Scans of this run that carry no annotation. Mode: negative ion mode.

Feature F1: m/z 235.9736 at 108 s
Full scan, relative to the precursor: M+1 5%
59.0124 ... 100
60.0157 ... 4
62.8957 ... 3
159.8151 ... 3
164.0535 ... 3
191.9835 ... 7
208.9502 ... 6

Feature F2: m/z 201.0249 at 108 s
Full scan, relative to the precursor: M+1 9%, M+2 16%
59.0124 ... 100
157.0350 ... 5
159.0141 ... 6
201.0248 ... 13

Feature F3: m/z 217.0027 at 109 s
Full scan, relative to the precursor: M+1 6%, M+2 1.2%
59.0124 ... 100
132.9808 ... 4
174.9916 ... 38
217.0023 ... 15

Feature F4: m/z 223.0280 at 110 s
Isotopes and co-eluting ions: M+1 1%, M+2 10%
74.9893 ... 4
93.0001 ... 3
149.0086 ... 3
206.9959 ... 2
223.0280 ... 100

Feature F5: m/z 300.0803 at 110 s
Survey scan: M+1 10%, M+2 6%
57.0677 ... 5
59.0124 ... 100
60.0159 ... 7
61.0740 ... 5
149.0087 ... 16
179.0296 ... 5
201.0505 ... 6
226.2443 ... 6
226.2687 ... 6
240.0609 ... 11
272.7286 ... 5
283.9950 ... 37

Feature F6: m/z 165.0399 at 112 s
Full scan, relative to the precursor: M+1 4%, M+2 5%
74.9894 ... 6
91.0206 ... 4
93.0001 ... 6
149.0085 ... 100
165.0399 ... 16

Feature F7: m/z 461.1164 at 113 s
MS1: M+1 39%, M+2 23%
52.0512 ... 3
89.0414 ... 79
124.0483 ... 3
136.9941 ... 3
264.9810 ... 4
281.0163 ... 25
282.9947 ... 7
318.2093 ... 3
339.0035 ... 18
355.0359 ... 6
371.0659 ... 100
445.0864 ... 11

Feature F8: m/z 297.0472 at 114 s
74.0483 ... 1
74.9894 ... 3
92.9998 ... 3
149.0085 ... 71
183.0121 ... 2
223.0288 ... 4
264.9846 ... 48
281.0160 ... 22
282.9955 ... 8
297.0472 ... 100

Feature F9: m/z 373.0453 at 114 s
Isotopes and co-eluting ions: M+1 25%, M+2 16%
74.9893 ... 8
89.0412 ... 12
91.0206 ... 100
92.9998 ... 10
149.0081 ... 12
223.0284 ... 26
224.0286 ... 8
225.0257 ... 18
249.7542 ... 7
282.9959 ... 20
312.8029 ... 6
346.2368 ... 8
357.0146 ... 34
358.9927 ... 15

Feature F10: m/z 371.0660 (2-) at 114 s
56.0043 ... 3
59.6156 ... 3
62.8960 ... 4
70.7283 ... 3
75.3841 ... 4
78.9519 ... 3
79.4366 ... 4
89.0415 ... 26
95.8511 ... 4
104.0575 ... 3
149.0085 ... 44
178.3085 ... 4
219.6740 ... 4
223.0280 ... 100
238.9592 ... 4
241.0379 ... 5
339.0037 ... 6
350.8388 ... 4

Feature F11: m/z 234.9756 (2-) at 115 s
53.5278 ... 2
53.7551 ... 3
57.1698 ... 3
59.0124 ... 100
60.5153 ... 3
68.6896 ... 3
81.0862 ... 3
98.4502 ... 3
114.8157 ... 4
135.9090 ... 3
165.7731 ... 4
208.9669 ... 4

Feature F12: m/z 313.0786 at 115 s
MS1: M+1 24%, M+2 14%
74.9893 ... 14
89.0413 ... 2
91.0206 ... 100
92.9999 ... 12
223.0280 ... 24
297.0473 ... 4

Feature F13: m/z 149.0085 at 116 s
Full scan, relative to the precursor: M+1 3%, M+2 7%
65.0128 ... 5
65.9972 ... 7
74.9892 ... 5
91.0290 ... 5
92.9998 ... 5
131.0602 ... 7
149.0085 ... 100

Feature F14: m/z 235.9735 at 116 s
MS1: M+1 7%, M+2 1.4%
59.0124 ... 100
95.9992 ... 3
189.1917 ... 3
191.9829 ... 6

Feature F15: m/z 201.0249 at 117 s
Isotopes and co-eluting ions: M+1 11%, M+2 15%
59.0124 ... 100
157.0345 ... 5
159.0140 ... 7
201.0249 ... 13

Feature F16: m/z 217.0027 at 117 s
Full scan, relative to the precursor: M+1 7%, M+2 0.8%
59.0124 ... 100
132.9805 ... 4
174.9917 ... 43
217.0030 ... 16

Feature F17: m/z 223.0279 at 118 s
74.9893 ... 5
92.9999 ... 4
149.0085 ... 5
206.9968 ... 3
223.0280 ... 100

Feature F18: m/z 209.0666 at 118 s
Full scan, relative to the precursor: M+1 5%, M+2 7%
74.9893 ... 3
149.0085 ... 100
167.0193 ... 6

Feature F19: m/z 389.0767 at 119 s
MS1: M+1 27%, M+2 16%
208.9758 ... 39
266.9637 ... 11
282.9952 ... 72
299.0266 ... 100
301.0062 ... 11
317.0377 ... 3
373.0444 ... 4

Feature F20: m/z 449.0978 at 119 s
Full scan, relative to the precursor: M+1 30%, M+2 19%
89.0415 ... 4
196.8815 ... 4
208.9759 ... 18
266.9645 ... 5
268.9429 ... 24
282.9952 ... 48
299.0262 ... 100
317.0365 ... 4
342.9631 ... 24
358.9933 ... 13
377.0028 ... 7
389.0779 ... 10
416.9774 ... 4

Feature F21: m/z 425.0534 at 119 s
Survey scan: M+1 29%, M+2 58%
254.3155 ... 78
256.8672 ... 100
267.2347 ... 86
321.1284 ... 91
422.5147 ... 78

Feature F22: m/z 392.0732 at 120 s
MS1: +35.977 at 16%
165.1709 ... 4
208.9762 ... 11
209.9761 ... 19
210.9722 ... 22
211.9737 ... 13
268.9616 ... 4
269.9619 ... 7
283.9943 ... 19
284.9925 ... 44
285.9931 ... 55
299.0264 ... 6
300.0277 ... 32
301.0251 ... 52
302.0256 ... 100
303.0035 ... 6
304.0050 ... 9
376.0437 ... 10

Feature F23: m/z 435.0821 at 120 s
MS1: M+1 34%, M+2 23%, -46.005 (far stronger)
59.0124 ... 16
88.8677 ... 3
208.9752 ... 12
282.9949 ... 45
299.0267 ... 100
301.0052 ... 5
312.0770 ... 4
373.0458 ... 7
378.8391 ... 4
381.4091 ... 4
389.0751 ... 14

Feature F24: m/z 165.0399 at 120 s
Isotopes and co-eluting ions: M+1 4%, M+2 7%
74.9893 ... 7
91.0206 ... 4
92.9999 ... 5
149.0085 ... 100
165.0399 ... 16

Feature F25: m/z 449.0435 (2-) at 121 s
50.0107 ... 3
89.0415 ... 4
140.9817 ... 4
174.5031 ... 4
208.9763 ... 16
264.0717 ... 4
268.9435 ... 17
282.9949 ... 37
299.0266 ... 100
301.0055 ... 9
317.0361 ... 6
322.7406 ... 4
342.9633 ... 19
358.9933 ... 14
373.0428 ... 5
377.0050 ... 4
389.0791 ... 8
449.0433 ... 15

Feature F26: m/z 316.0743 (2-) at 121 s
51.4555 ... 3
63.4128 ... 4
64.8137 ... 4
66.8438 ... 4
74.9892 ... 11
91.0207 ... 100
92.0198 ... 26
93.0000 ... 18
93.0175 ... 34
93.0237 ... 7
93.9995 ... 5
94.9969 ... 5
108.6668 ... 4
140.6563 ... 4
224.0294 ... 12

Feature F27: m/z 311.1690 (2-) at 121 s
51.2092 ... 3
54.2197 ... 3
55.9467 ... 3
56.9768 ... 3
60.7063 ... 3
61.3730 ... 3
61.3761 ... 4
61.7015 ... 4
71.6813 ... 3
110.8734 ... 3
116.4744 ... 4
128.1014 ... 4
159.7883 ... 4
183.0115 ... 15
299.4416 ... 4
311.1689 ... 100

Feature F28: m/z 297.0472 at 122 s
74.9894 ... 2
93.0000 ... 2
135.0490 ... 2
149.0085 ... 60
161.8229 ... 2
261.9855 ... 2
264.9842 ... 38
281.0159 ... 26
282.9957 ... 4
297.0472 ... 100

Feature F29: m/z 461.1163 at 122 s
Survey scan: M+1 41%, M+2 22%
89.0414 ... 89
281.0165 ... 26
282.9962 ... 6
299.0268 ... 4
325.3258 ... 5
336.0385 ... 4
339.0042 ... 19
355.0360 ... 8
371.0659 ... 100
445.0844 ... 8
461.1159 ... 5

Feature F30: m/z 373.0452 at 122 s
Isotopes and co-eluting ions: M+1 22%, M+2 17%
60.0139 ... 5
74.9895 ... 8
89.0414 ... 11
91.0206 ... 100
93.0000 ... 17
149.0085 ... 6
183.8935 ... 6
223.0288 ... 9
225.0067 ... 31
266.9641 ... 8
282.9951 ... 35
357.0137 ... 81
358.9937 ... 25
373.0452 ... 12

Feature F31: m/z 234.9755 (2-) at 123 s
51.9791 ... 3
53.4558 ... 2
59.0124 ... 100
59.5222 ... 3
81.8750 ... 3
106.7199 ... 3
111.0986 ... 3
129.7578 ... 3
138.4719 ... 3
140.7417 ... 3
142.6151 ... 3
148.9381 ... 5
179.0698 ... 3
207.9522 ... 6
231.3906 ... 3
241.2654 ... 4

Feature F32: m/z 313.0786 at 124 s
74.9893 ... 12
91.0207 ... 100
93.0000 ... 12
223.0280 ... 9
297.0478 ... 3

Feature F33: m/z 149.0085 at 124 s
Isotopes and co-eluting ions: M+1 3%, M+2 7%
59.9658 ... 1
74.9893 ... 8
92.9999 ... 6
149.0085 ... 100

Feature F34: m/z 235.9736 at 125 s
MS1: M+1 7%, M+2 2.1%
58.9716 ... 2
59.0124 ... 100
77.9504 ... 2
94.9087 ... 3
191.9833 ... 6

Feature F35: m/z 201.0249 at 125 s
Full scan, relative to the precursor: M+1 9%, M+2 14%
59.0124 ... 100
157.0348 ... 5
159.0140 ... 6
201.0251 ... 11

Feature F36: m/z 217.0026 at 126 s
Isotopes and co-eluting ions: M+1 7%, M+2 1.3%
59.0124 ... 100
132.9811 ... 4
174.9917 ... 36
217.0024 ... 16

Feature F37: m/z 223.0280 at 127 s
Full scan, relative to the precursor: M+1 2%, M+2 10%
74.9893 ... 5
92.9998 ... 3
149.0083 ... 4
206.9965 ... 2
223.0280 ... 100

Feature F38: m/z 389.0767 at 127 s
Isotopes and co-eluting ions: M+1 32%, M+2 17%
208.9758 ... 31
266.9637 ... 9
282.9952 ... 62
299.0266 ... 100
301.0059 ... 10
317.0379 ... 3
373.0464 ... 5

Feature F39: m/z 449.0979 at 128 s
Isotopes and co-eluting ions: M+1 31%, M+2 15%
83.8829 ... 10
91.9791 ... 9
96.8722 ... 10
187.9733 ... 12
260.7122 ... 13
268.9428 ... 14
282.9958 ... 43
299.0263 ... 100
403.1003 ... 14

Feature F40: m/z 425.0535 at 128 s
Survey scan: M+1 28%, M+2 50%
53.5247 ... 65
55.3636 ... 68
61.2534 ... 69
65.3422 ... 78
74.2799 ... 74
90.7736 ... 83
116.3608 ... 84
119.8066 ... 74
171.0429 ... 89
176.4371 ... 92
184.0430 ... 87
326.7509 ... 100

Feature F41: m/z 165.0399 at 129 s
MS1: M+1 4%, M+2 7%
74.9893 ... 7
91.0207 ... 4
93.0000 ... 5
149.0085 ... 100
165.0399 ... 16

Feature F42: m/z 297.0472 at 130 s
76.9152 ... 4
91.1192 ... 3
92.9998 ... 7
149.0085 ... 71
264.9847 ... 43
268.0958 ... 4
281.0158 ... 29
297.0472 ... 100

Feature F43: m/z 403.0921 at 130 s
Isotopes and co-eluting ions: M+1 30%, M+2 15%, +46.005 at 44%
89.0415 ... 13
149.0083 ... 3
251.2996 ... 2
264.9848 ... 30
281.0155 ... 13
282.9956 ... 7
297.0115 ... 7
299.0262 ... 12
301.0060 ... 4
313.0423 ... 100
339.0034 ... 4
371.0649 ... 3
381.4467 ... 2
387.0619 ... 12
403.0921 ... 5

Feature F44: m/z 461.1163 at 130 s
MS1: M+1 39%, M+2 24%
61.9211 ... 3
81.8827 ... 3
89.0414 ... 95
223.0271 ... 5
227.1268 ... 3
264.9848 ... 6
281.0167 ... 28
282.9958 ... 6
339.0036 ... 15
355.0346 ... 4
371.0663 ... 100
435.0342 ... 4
445.0826 ... 10

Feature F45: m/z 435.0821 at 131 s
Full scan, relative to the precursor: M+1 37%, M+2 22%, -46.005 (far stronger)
59.0123 ... 22
173.1282 ... 8
181.9278 ... 7
208.9757 ... 19
282.9963 ... 29
299.0266 ... 100

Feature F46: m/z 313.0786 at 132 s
74.9893 ... 6
89.0414 ... 9
91.0207 ... 57
92.9999 ... 11
149.0086 ... 2
223.0280 ... 100
297.0478 ... 10

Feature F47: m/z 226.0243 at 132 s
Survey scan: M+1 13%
74.9892 ... 3
75.9887 ... 1
76.9861 ... 1
86.9227 ... 1
92.9996 ... 3
101.0131 ... 1
150.0078 ... 4
151.0043 ... 2
166.0401 ... 2
174.0963 ... 1
209.9751 ... 2
209.9928 ... 1
226.0260 ... 100

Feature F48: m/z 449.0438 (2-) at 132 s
94.6838 ... 5
99.9276 ... 5
208.9753 ... 22
227.0080 ... 5
236.3979 ... 5
251.1271 ... 5
266.9643 ... 7
268.9435 ... 22
282.9953 ... 34
299.0266 ... 100
340.9808 ... 8
342.9616 ... 20
358.9938 ... 20
373.0459 ... 6
377.0059 ... 11
389.0802 ... 9
449.0435 ... 26
463.4053 ... 6

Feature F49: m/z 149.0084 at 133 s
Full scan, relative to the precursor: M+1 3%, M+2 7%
59.9658 ... 1
74.9893 ... 10
92.9999 ... 6
149.0085 ... 100

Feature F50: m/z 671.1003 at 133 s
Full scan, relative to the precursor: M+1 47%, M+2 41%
57.1013 ... 9
68.6518 ... 10
81.5984 ... 10
105.8620 ... 13
150.1760 ... 12
206.6379 ... 13
212.7263 ... 13
231.4434 ... 11
490.9999 ... 100

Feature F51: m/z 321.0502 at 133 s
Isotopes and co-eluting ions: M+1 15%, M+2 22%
59.0123 ... 10
88.0228 ... 10
136.0354 ... 11
173.2193 ... 12
207.0456 ... 11
223.0281 ... 60
261.0425 ... 16
279.0395 ... 100
298.8777 ... 12
318.8545 ... 10
321.0520 ... 63

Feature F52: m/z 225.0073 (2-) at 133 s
74.9893 ... 100
76.9862 ... 37
92.9999 ... 51
94.9965 ... 25
149.0083 ... 91
151.0046 ... 46
165.0399 ... 28
208.9748 ... 29
208.9937 ... 60
243.0364 ... 50

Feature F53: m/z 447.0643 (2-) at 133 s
65.9743 ... 6
66.2569 ... 6
85.3602 ... 7
85.9375 ... 7
102.6857 ... 7
109.3696 ... 7
144.7276 ... 8
208.9758 ... 20
223.0284 ... 45
225.0074 ... 100
331.6936 ... 7
357.0158 ... 16
373.2297 ... 7

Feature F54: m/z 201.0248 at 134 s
59.0124 ... 100
157.0351 ... 5
159.0138 ... 5
201.0249 ... 12

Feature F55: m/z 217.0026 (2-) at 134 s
59.0124 ... 100
90.9697 ... 2
132.9809 ... 4
174.9917 ... 40
217.0032 ... 16

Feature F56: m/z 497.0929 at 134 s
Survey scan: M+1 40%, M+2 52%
66.0100 ... 71
103.0115 ... 70
112.9814 ... 75
357.1741 ... 100
395.0811 ... 93
410.2622 ... 84

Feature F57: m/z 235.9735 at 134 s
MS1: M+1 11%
59.0124 ... 100
59.0500 ... 3
65.9532 ... 3
74.0141 ... 3
77.0683 ... 3
77.8976 ... 3
97.8844 ... 3
191.9823 ... 7

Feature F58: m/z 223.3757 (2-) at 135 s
59.9658 ... 10
74.9893 ... 100
93.0000 ... 42
149.0087 ... 51
206.9970 ... 30
223.3781 ... 8
241.0388 ... 26

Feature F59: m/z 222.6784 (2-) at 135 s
74.9893 ... 100
92.9998 ... 56
149.0086 ... 75
206.9968 ... 49
241.0391 ... 29

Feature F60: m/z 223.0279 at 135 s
74.9893 ... 5
93.0001 ... 2
149.0085 ... 4
206.9963 ... 2
223.0280 ... 100

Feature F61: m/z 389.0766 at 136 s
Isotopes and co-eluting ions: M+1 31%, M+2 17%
89.0416 ... 2
208.9758 ... 32
266.9639 ... 12
282.9952 ... 61
299.0266 ... 100
301.0051 ... 8
357.0128 ... 2
373.0469 ... 4

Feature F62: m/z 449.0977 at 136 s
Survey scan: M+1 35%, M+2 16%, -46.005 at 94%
89.0412 ... 4
153.9244 ... 3
208.9756 ... 17
223.0273 ... 4
225.0069 ... 9
225.0271 ... 5
226.0076 ... 4
227.0040 ... 9
268.9437 ... 25
282.9950 ... 44
299.0266 ... 100
301.0059 ... 5
340.9816 ... 6
342.9615 ... 21
358.9925 ... 18
373.0434 ... 12
377.0038 ... 10
389.0772 ... 11

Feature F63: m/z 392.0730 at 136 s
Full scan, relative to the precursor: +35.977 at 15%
142.0652 ... 5
208.9762 ... 9
209.9762 ... 15
210.9734 ... 24
211.9720 ... 11
222.2060 ... 5
269.9629 ... 10
283.9965 ... 18
284.9935 ... 33
285.9932 ... 74
300.0262 ... 27
301.0244 ... 49
302.0247 ... 100
304.0048 ... 9
367.1300 ... 6
376.0432 ... 10

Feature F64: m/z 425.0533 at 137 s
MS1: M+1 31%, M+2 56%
59.9724 ... 74
62.2728 ... 67
63.6521 ... 71
73.8865 ... 75
84.1461 ... 100
102.7303 ... 79
124.9181 ... 81
161.7198 ... 94

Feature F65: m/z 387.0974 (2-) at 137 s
51.1220 ... 7
56.1516 ... 7
65.5547 ... 9
67.3748 ... 8
67.7446 ... 8
69.6136 ... 8
75.4088 ... 8
89.0414 ... 17
108.1361 ... 8
127.7893 ... 9
149.0088 ... 35
165.0401 ... 12
181.5260 ... 8
264.9847 ... 24
297.0478 ... 100
299.0258 ... 21
327.9922 ... 10
351.4090 ... 9

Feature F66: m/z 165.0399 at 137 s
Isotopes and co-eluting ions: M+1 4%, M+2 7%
74.9893 ... 7
91.0206 ... 4
92.9999 ... 5
149.0085 ... 100
165.0399 ... 17

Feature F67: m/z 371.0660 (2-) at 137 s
59.7409 ... 7
61.3826 ... 6
62.0425 ... 7
63.7298 ... 7
64.9687 ... 6
67.8467 ... 7
71.5725 ... 7
73.0047 ... 6
89.0414 ... 47
103.8466 ... 7
104.7567 ... 8
108.0182 ... 8
131.7107 ... 8
141.3040 ... 7
149.0083 ... 34
223.0282 ... 100
332.8598 ... 8
367.7165 ... 8

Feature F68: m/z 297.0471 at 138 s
93.0000 ... 5
149.0084 ... 65
214.2690 ... 4
223.0280 ... 4
246.8017 ... 3
264.9842 ... 39
281.0161 ... 22
282.9969 ... 7
297.0473 ... 100

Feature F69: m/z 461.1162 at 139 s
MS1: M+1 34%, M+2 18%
80.0083 ... 3
89.0414 ... 84
93.9463 ... 3
131.8444 ... 3
281.0164 ... 24
282.9944 ... 8
339.0034 ... 16
355.0356 ... 6
371.0658 ... 100
445.0874 ... 9

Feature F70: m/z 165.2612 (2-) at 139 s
74.9893 ... 9
91.0207 ... 5
92.9999 ... 4
149.0085 ... 100
150.0081 ... 10

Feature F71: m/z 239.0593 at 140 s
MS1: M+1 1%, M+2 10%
74.9894 ... 3
91.0207 ... 10
223.0280 ... 100

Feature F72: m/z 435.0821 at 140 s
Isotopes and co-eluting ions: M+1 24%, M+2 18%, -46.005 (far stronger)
59.0124 ... 12
107.0315 ... 3
126.0776 ... 3
208.9761 ... 12
226.9878 ... 3
266.9640 ... 5
282.9948 ... 33
299.0266 ... 100
301.0026 ... 6
317.0385 ... 4
373.0455 ... 3
389.0765 ... 9

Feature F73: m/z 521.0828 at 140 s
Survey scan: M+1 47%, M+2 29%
76.8903 ... 17
79.9198 ... 16
89.0414 ... 52
153.8088 ... 15
179.0479 ... 17
282.9948 ... 41
287.1892 ... 19
291.8071 ... 16
340.9828 ... 100
390.7623 ... 18
415.0008 ... 46
425.8393 ... 18
431.0321 ... 51
443.3629 ... 18
521.0783 ... 76

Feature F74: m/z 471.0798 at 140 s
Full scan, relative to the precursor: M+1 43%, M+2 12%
208.9768 ... 9
252.0887 ... 8
282.9955 ... 40
299.0267 ... 100
357.0134 ... 12
373.0461 ... 10
389.0747 ... 14
411.0473 ... 14
429.0559 ... 7

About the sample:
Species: Homo sapiens
Instrument: Thermo Scientific Q Exactive Orbitrap
Method: lipidomics negative mode
Treatment: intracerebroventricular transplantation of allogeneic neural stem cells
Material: cerebrospinal fluid
Clinical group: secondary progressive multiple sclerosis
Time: 12 months after transplantation
Sample: time group: FU12
Project: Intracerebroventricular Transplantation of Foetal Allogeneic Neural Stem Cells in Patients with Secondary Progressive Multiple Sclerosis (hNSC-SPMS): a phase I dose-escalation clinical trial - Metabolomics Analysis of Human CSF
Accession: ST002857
